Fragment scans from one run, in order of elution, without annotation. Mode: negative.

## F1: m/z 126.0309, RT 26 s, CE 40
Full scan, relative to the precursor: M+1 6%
55.030 32
79.036 31
126.031 100

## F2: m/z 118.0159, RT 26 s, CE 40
66.010 11
90.010 30
100.926 16
118.016 100

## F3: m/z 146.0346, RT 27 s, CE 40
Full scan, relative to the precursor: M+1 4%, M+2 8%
61.988 100
62.078 2
66.010 8
77.893 2
92.017 2

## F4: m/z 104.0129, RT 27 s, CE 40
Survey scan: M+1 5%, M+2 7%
65.689 5
104.013 100

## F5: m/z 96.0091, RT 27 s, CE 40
69.009 12
72.854 9
96.009 100

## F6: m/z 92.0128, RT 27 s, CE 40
65.015 94
66.010 100
68.045 18

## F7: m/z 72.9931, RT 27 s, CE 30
50.210 25
66.714 23
72.993 100

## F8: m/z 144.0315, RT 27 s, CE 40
57.002 2
61.988 100
99.907 2
117.021 5
144.032 40

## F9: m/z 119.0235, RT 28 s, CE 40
60.975 10
61.989 35
64.061 9
66.010 30
76.970 100
83.066 9
93.021 13
94.981 74

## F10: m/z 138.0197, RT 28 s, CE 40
50.064 26
108.022 48
138.020 100

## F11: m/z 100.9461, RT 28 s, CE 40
58.227 9
79.639 12
100.946 100

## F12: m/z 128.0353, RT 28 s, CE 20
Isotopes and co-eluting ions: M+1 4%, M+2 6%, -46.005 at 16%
51.453 3
128.035 100

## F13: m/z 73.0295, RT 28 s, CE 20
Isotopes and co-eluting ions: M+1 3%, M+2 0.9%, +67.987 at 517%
55.871 60
57.994 100

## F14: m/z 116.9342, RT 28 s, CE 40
90.010 10
99.926 100

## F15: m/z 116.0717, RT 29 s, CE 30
99.926 44
116.072 100

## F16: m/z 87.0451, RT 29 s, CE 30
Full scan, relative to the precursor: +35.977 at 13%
52.991 25
73.966 26
85.051 25
87.045 100

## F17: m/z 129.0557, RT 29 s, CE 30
89.164 100
121.540 90

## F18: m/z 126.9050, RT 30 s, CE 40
59.014 5
61.988 4
126.905 100

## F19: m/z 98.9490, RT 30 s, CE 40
59.014 10
68.813 3
73.118 3
75.444 2
79.491 3
98.949 100

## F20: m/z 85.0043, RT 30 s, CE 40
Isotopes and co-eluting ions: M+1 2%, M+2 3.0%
50.698 100
72.655 100
72.727 91

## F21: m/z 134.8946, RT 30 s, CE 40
66.010 45
92.025 8
93.021 24
99.926 6
108.031 26
134.895 100

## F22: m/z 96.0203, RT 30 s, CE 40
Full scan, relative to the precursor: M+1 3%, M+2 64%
50.958 2
56.901 2
96.021 100

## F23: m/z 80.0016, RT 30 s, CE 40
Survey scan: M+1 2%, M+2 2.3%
57.290 2
60.742 2
65.512 2
80.002 100

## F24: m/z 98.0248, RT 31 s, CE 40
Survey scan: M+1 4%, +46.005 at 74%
51.988 5
55.981 5
98.025 100

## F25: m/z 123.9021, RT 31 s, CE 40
53.954 6
72.040 6
79.957 17
123.902 100

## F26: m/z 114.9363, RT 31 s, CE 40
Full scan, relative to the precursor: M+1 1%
69.501 5
97.931 6
114.936 100

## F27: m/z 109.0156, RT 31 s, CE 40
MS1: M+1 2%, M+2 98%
66.010 13
74.437 6
76.728 9
84.825 7
109.016 100

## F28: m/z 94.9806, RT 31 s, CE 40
76.970 100
94.981 86

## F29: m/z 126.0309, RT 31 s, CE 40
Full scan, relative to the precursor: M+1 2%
113.060 33
122.979 36
126.031 100

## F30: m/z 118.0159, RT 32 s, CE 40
90.010 55
100.926 71
118.016 100

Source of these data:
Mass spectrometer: Thermo Orbitrap Exploris 120
Method: QC scan range m/z 70-160
Run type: pooled QC
This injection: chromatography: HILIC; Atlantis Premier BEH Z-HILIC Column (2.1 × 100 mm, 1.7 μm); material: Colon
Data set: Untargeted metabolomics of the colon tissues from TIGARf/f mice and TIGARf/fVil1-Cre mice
